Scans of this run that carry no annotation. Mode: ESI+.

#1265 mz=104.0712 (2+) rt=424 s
msms = {56.051: 1426, 58.066: 2717, 58.934: 323, 60.045: 2194, 68.051: 1254, 73.053: 625, 74.061: 8745, 77.756: 306, 77.941: 552, 81.359: 303, 81.501: 324, 86.061: 10000, 86.360: 442, 87.101: 336, 104.071: 4453, 108.171: 324, 121.784: 397}

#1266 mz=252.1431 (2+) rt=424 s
msms = {55.055: 673, 58.996: 671, 60.082: 1252, 79.055: 932, 81.071: 1738, 85.029: 5049, 91.055: 677, 93.071: 1136, 148.597: 1658, 154.597: 1043, 161.604: 3914, 162.113: 1237, 168.612: 662, 169.621: 750, 182.628: 10000, 221.154: 649, 284.186: 927, 338.233: 1824}

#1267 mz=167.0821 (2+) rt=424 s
msms = {103.055: 315, 104.058: 1652, 120.081: 1431, 121.085: 10000, 132.053: 350, 167.080: 2722}

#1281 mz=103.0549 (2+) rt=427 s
msms = {53.039: 644, 69.071: 180, 70.695: 199, 72.606: 191, 75.727: 210, 75.764: 226, 77.039: 653, 79.026: 185, 79.053: 228, 79.058: 249, 79.091: 200, 86.097: 5093, 86.402: 215, 94.878: 185, 95.050: 2061, 96.222: 221, 103.055: 10000, 105.045: 1466}

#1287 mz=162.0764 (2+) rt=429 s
msms = {56.050: 4409, 58.066: 2595, 74.024: 815, 74.061: 8203, 76.040: 358, 84.045: 2686, 85.029: 314, 98.061: 652, 99.044: 321, 102.056: 8066, 116.071: 1467, 116.107: 3965, 120.066: 10000, 121.085: 352, 144.066: 3232, 145.050: 779, 162.077: 3867}

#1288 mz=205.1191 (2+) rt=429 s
msms = {55.055: 1082, 60.045: 696, 72.082: 10000, 118.087: 501, 139.059: 761, 159.113: 546, 205.119: 632}

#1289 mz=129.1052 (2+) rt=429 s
msms = {77.840: 115, 77.872: 104, 77.943: 97, 98.078: 356, 100.094: 616, 101.070: 290, 111.082: 3047, 129.105: 10000}

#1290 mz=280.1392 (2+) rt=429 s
msms = {56.050: 301, 69.034: 556, 81.034: 367, 84.045: 2046, 96.045: 2446, 97.029: 535, 98.061: 704, 109.029: 366, 126.055: 4192, 138.055: 7705, 144.066: 1694, 168.066: 3870, 186.076: 4043, 204.087: 10000, 280.138: 343}

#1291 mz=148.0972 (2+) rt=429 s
msms = {56.050: 5078, 58.066: 6313, 70.697: 779, 72.032: 760, 72.045: 2056, 72.086: 760, 74.024: 2115, 74.061: 5557, 75.129: 826, 75.157: 748, 75.191: 790, 78.483: 784, 78.497: 755, 102.055: 7764, 102.092: 10000, 130.087: 867, 148.097: 4058, 152.958: 927}

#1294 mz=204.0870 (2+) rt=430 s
msms = {56.050: 313, 69.034: 601, 70.066: 341, 81.034: 477, 84.045: 2854, 96.045: 1871, 97.029: 480, 98.061: 1024, 109.029: 479, 116.071: 491, 126.055: 6099, 138.055: 10000, 144.066: 3054, 168.066: 2390, 186.076: 1665, 204.087: 1663}

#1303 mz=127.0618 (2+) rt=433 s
msms = {55.030: 1907, 82.041: 453, 109.029: 448, 110.035: 10000, 127.062: 459}

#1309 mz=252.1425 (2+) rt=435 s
msms = {55.055: 783, 60.082: 1182, 67.055: 844, 79.055: 1179, 81.071: 1460, 83.050: 998, 85.029: 5771, 91.055: 910, 93.070: 1179, 144.102: 931, 148.597: 1558, 154.597: 930, 161.604: 4062, 162.113: 1453, 168.612: 763, 182.628: 10000, 284.186: 759, 338.233: 2360}

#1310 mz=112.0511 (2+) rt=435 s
msms = {67.030: 71, 68.014: 63, 69.045: 515, 77.947: 63, 77.980: 63, 78.006: 62, 81.485: 76, 94.041: 244, 95.025: 2061, 95.061: 225, 112.051: 10000}

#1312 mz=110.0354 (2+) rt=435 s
msms = {55.030: 3198, 82.041: 526, 110.035: 2313, 128.046: 10000}

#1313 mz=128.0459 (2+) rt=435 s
msms = {55.030: 643, 75.074: 137, 77.941: 170, 78.346: 152, 78.366: 180, 78.371: 138, 81.886: 149, 82.040: 190, 82.066: 1405, 85.653: 152, 86.363: 138, 89.675: 144, 89.681: 201, 110.035: 2568, 110.097: 3984, 111.039: 629, 125.758: 140, 128.046: 10000}

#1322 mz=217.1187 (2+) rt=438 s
msms = {56.050: 870, 70.066: 3811, 74.061: 3728, 116.071: 10000, 129.105: 1301, 176.113: 480, 199.108: 1074, 217.119: 5059}

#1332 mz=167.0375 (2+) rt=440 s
msms = {57.034: 599, 65.006: 783, 85.029: 385, 95.074: 351, 103.039: 2050, 103.055: 314, 104.058: 1718, 109.076: 320, 120.081: 1382, 121.032: 1752, 121.085: 10000, 122.084: 395, 132.053: 407, 167.038: 546}

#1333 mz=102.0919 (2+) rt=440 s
msms = {56.050: 10000, 58.066: 8120, 59.050: 3215, 74.024: 4768, 74.061: 3276, 77.714: 304, 81.207: 339, 84.045: 1704, 88.934: 305, 102.092: 908, 107.882: 304}

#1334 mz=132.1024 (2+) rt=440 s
msms = {86.097: 10000, 132.102: 583}

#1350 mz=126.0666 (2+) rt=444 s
msms = {69.046: 91, 82.030: 87, 83.061: 100, 94.041: 83, 95.025: 536, 109.040: 1735, 126.067: 10000}

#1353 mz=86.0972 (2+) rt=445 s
msms = {57.857: 197, 58.066: 886, 69.071: 1237, 69.670: 217, 69.674: 223, 72.549: 238, 72.569: 228, 75.633: 259, 75.671: 325, 75.725: 233, 77.780: 249, 79.056: 259, 79.087: 234, 79.092: 224, 86.097: 10000, 93.015: 203, 96.225: 191, 104.416: 235}

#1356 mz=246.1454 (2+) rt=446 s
msms = {55.055: 338, 72.082: 1912, 84.045: 983, 114.067: 10000, 130.050: 671, 147.077: 3389, 229.118: 349, 246.145: 1227}

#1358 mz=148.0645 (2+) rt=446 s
msms = {56.050: 5010, 58.066: 6641, 59.050: 612, 74.024: 2493, 74.061: 2703, 84.045: 1500, 102.056: 7729, 102.092: 10000}

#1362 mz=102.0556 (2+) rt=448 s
msms = {56.050: 10000, 58.066: 9023, 59.050: 3416, 74.024: 5957, 74.061: 3311, 84.045: 1675, 102.056: 5645}

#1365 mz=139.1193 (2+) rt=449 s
msms = {81.046: 516, 92.111: 10000, 139.120: 494}

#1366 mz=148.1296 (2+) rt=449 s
msms = {56.050: 4817, 58.066: 5806, 59.050: 421, 74.024: 2150, 74.061: 2834, 84.045: 1282, 102.056: 8018, 102.092: 10000}

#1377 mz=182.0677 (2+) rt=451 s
msms = {69.045: 134, 78.419: 112, 78.462: 104, 78.468: 134, 82.019: 128, 85.788: 108, 89.829: 103, 89.897: 105, 100.076: 114, 112.051: 188, 126.077: 123, 127.061: 111, 137.046: 166, 152.071: 366, 154.072: 448, 165.041: 164, 167.044: 978, 182.067: 10000}

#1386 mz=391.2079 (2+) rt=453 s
msms = {70.066: 10000, 72.082: 2141, 149.024: 823, 169.097: 520, 187.108: 6592, 199.107: 778, 201.124: 837, 229.119: 1235, 300.316: 308, 300.357: 1084, 367.198: 1322, 553.297: 610, 595.309: 1184}

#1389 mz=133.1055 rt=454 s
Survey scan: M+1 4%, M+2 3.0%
msms = {86.097: 2261, 87.100: 10000, 133.105: 585}

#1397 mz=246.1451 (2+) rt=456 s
msms = {72.082: 921, 73.029: 342, 84.045: 545, 114.067: 10000, 130.050: 358, 147.077: 1416, 246.144: 553}

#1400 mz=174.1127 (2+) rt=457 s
msms = {55.055: 3071, 56.050: 460, 59.050: 747, 74.061: 3262, 83.050: 855, 100.076: 309, 101.060: 3845, 112.076: 1299, 138.091: 594, 156.102: 10000, 174.113: 7603}

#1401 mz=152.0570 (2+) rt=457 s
msms = {55.030: 87, 59.050: 178, 73.066: 509, 77.940: 66, 80.025: 85, 81.589: 63, 82.041: 367, 89.061: 149, 89.296: 62, 97.052: 59, 98.036: 200, 108.020: 242, 124.062: 201, 125.046: 463, 134.060: 640, 135.031: 189, 135.102: 361, 152.057: 10000}

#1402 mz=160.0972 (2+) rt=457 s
msms = {69.034: 604, 74.061: 2169, 86.061: 301, 87.045: 4846, 96.082: 538, 100.076: 773, 124.076: 1009, 142.086: 10000, 160.097: 3657}

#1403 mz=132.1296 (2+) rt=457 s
msms = {86.097: 10000}

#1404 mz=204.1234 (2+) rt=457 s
msms = {60.082: 1775, 84.045: 477, 85.029: 9468, 126.055: 980, 138.055: 630, 144.065: 554, 144.102: 533, 145.050: 2316, 186.077: 374, 204.123: 10000}

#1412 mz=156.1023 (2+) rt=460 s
msms = {55.055: 70, 56.050: 90, 68.050: 255, 70.066: 133, 74.061: 82, 82.066: 126, 83.050: 139, 84.082: 163, 86.061: 67, 94.066: 126, 100.076: 242, 110.072: 161, 110.097: 83, 112.076: 1425, 114.056: 69, 128.107: 109, 138.092: 400, 156.102: 10000}

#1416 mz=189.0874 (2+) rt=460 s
msms = {56.050: 1425, 57.034: 1106, 58.066: 1155, 74.025: 327, 74.061: 809, 84.045: 6089, 96.223: 374, 102.056: 1732, 102.092: 2915, 126.055: 2234, 130.050: 10000, 143.081: 4463, 144.065: 1157, 148.097: 5283, 172.061: 2002, 189.087: 2688}

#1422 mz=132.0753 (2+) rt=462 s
msms = {86.097: 10000}

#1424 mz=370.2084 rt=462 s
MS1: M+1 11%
msms = {86.097: 3960, 132.102: 10000}

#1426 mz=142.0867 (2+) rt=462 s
msms = {56.050: 141, 69.034: 1694, 72.045: 74, 74.061: 292, 81.058: 147, 82.066: 195, 86.061: 408, 96.081: 635, 99.069: 115, 100.076: 863, 124.040: 70, 124.076: 1918, 142.087: 10000}

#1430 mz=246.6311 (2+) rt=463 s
msms = {70.066: 10000, 83.061: 303, 110.072: 3394, 141.102: 2830, 156.077: 4614, 169.098: 891, 211.114: 2808, 227.114: 1149}

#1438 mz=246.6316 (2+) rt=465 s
msms = {70.066: 10000, 110.072: 3508, 141.102: 3787, 156.077: 6021, 169.097: 1301, 211.113: 3228, 227.113: 1202, 300.352: 748, 324.167: 3079, 421.218: 748}

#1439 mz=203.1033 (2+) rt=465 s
msms = {60.045: 3140, 70.066: 4263, 116.071: 10000, 130.065: 788, 157.076: 505, 157.097: 359, 185.093: 1015, 203.103: 4209}

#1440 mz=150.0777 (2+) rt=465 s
msms = {55.030: 61, 57.046: 64, 82.041: 103, 94.041: 110, 102.092: 59, 106.040: 58, 109.051: 445, 119.036: 136, 123.067: 75, 133.051: 410, 135.054: 93, 137.046: 50, 150.078: 10000}

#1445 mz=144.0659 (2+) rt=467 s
msms = {56.050: 878, 58.066: 2053, 68.050: 510, 70.066: 2751, 74.025: 474, 74.061: 742, 84.082: 1958, 98.061: 8702, 98.097: 10000, 102.056: 4154, 116.071: 1050, 144.066: 5565}

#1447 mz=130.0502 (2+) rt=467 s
msms = {56.050: 500, 84.045: 10000, 84.081: 714, 130.050: 2354}

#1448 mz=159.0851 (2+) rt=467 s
msms = {70.066: 771, 70.074: 234, 71.069: 974, 82.061: 281, 84.082: 380, 85.085: 1008, 95.069: 484, 96.082: 238, 97.085: 1567, 112.076: 1105, 113.080: 6309, 141.075: 251, 159.085: 10000}

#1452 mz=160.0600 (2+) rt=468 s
msms = {69.034: 645, 74.061: 2275, 87.045: 4827, 96.081: 357, 100.076: 515, 124.076: 992, 142.087: 10000}

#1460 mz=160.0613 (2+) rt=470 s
msms = {69.034: 647, 74.061: 2230, 87.045: 5020, 96.081: 367, 100.076: 557, 124.076: 1175, 142.086: 10000}

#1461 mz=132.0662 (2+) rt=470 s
msms = {86.061: 860, 86.097: 10000}

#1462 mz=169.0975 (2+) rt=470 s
msms = {70.066: 457, 124.076: 339, 134.060: 3828, 152.071: 10000, 169.097: 1635}

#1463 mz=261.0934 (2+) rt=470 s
msms = {77.921: 69, 77.926: 57, 77.939: 65, 77.990: 51, 77.995: 52, 81.424: 67, 81.462: 53, 81.483: 56, 85.029: 211, 85.190: 81, 85.210: 56, 85.226: 54, 86.097: 191, 107.878: 86, 121.786: 50, 132.102: 392, 191.633: 636, 261.095: 10000}

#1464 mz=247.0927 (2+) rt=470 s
msms = {69.034: 185, 70.030: 179, 70.066: 264, 71.014: 278, 85.029: 622, 87.056: 112, 88.040: 159, 90.056: 2059, 97.029: 666, 111.056: 660, 114.067: 699, 115.039: 569, 115.070: 631, 124.087: 105, 133.061: 151, 156.076: 92, 157.061: 1235, 247.092: 10000}

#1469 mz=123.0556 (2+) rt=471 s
msms = {68.050: 516, 81.045: 10000, 95.061: 4556, 123.056: 8975}

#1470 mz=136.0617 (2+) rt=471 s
msms = {52.138: 134, 58.935: 175, 63.689: 144, 71.609: 123, 74.802: 117, 77.805: 121, 85.232: 122, 88.781: 118, 89.055: 765, 89.305: 121, 91.055: 265, 92.458: 116, 93.569: 132, 96.222: 145, 107.878: 160, 119.036: 986, 121.780: 137, 136.062: 10000}

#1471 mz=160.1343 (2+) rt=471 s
msms = {69.034: 611, 74.061: 2249, 87.045: 5220, 96.081: 387, 100.076: 584, 124.076: 1009, 142.086: 10000}

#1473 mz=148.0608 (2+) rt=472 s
msms = {56.050: 5015, 58.066: 6104, 59.050: 307, 60.045: 1699, 74.024: 1921, 74.061: 3079, 84.045: 1021, 88.040: 3577, 102.056: 8188, 102.092: 10000, 106.050: 2769}

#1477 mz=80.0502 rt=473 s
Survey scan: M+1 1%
msms = {53.039: 163, 80.050: 10000}

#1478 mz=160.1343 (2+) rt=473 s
msms = {69.034: 630, 74.061: 2277, 87.045: 5010, 96.081: 429, 100.076: 607, 124.076: 1074, 142.086: 10000}

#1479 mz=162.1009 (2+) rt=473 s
msms = {56.050: 3940, 74.024: 1503, 74.061: 4373, 84.045: 1113, 98.061: 479, 102.056: 10000, 116.071: 1260, 120.066: 2751, 144.066: 639}

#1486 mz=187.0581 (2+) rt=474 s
msms = {70.066: 3250, 116.071: 10000, 187.058: 1246}

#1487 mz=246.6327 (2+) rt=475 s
msms = {70.066: 10000, 90.056: 528, 110.072: 3308, 141.102: 3093, 156.077: 5273, 169.097: 864, 211.113: 2822, 227.114: 1340}

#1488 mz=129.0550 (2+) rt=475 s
msms = {55.055: 4067, 59.050: 706, 83.050: 10000, 101.060: 9824, 129.054: 1154}

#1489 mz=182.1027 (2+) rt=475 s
msms = {55.055: 609, 57.034: 1265, 83.050: 1116, 101.060: 10000, 123.056: 356, 129.055: 3655, 141.066: 427, 147.065: 2216}

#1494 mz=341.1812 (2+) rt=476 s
msms = {70.066: 7993, 141.102: 1030, 169.097: 965, 173.092: 10000, 244.129: 409, 341.182: 3594}

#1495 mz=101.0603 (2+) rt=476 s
msms = {54.127: 304, 55.055: 8442, 57.034: 4150, 59.050: 1754, 81.503: 346, 83.050: 10000, 101.060: 2251}

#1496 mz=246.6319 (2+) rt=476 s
msms = {70.066: 10000, 83.061: 446, 85.029: 424, 90.056: 897, 110.072: 3223, 141.102: 2534, 156.077: 5386, 157.061: 576, 169.098: 1134, 211.114: 2186, 227.113: 1009}

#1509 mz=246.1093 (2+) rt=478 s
msms = {73.029: 679, 114.067: 10000, 246.109: 5947}

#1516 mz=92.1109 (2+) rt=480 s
msms = {57.259: 292, 61.065: 2021, 62.073: 533, 74.087: 7627, 75.159: 350, 77.939: 638, 78.355: 424, 78.372: 338, 78.457: 334, 78.472: 363, 81.984: 425, 86.361: 533, 92.111: 10000, 96.057: 330, 96.219: 295, 98.769: 359, 103.677: 404}

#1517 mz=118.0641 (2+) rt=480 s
msms = {58.066: 10000, 59.074: 8510}

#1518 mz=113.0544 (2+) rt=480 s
msms = {69.046: 207, 70.043: 60, 70.049: 426, 75.326: 64, 77.944: 63, 78.643: 59, 78.707: 61, 82.195: 63, 83.050: 77, 88.168: 67, 89.987: 64, 90.017: 63, 95.025: 116, 95.044: 211, 96.022: 279, 96.028: 1978, 113.055: 10000, 121.784: 74}

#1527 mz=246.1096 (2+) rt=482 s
msms = {73.029: 577, 114.067: 10000, 246.109: 6606}

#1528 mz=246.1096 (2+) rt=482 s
msms = {73.029: 472, 114.067: 10000, 246.109: 5664}

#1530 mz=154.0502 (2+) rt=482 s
msms = {53.040: 675, 80.050: 864, 108.045: 238, 126.055: 5747, 154.050: 10000}

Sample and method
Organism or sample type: Homo sapiens
Acquired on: Thermo Q Exactive HF hybrid Orbitrap
Time: infancy
Clinical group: peanut allergic
Material: feces
Sample: allergic infant: Allergic infant; chromatography: HILIC; SeQuant ZIC-pHILIC (150 x 2.1 mm,5um)
Project: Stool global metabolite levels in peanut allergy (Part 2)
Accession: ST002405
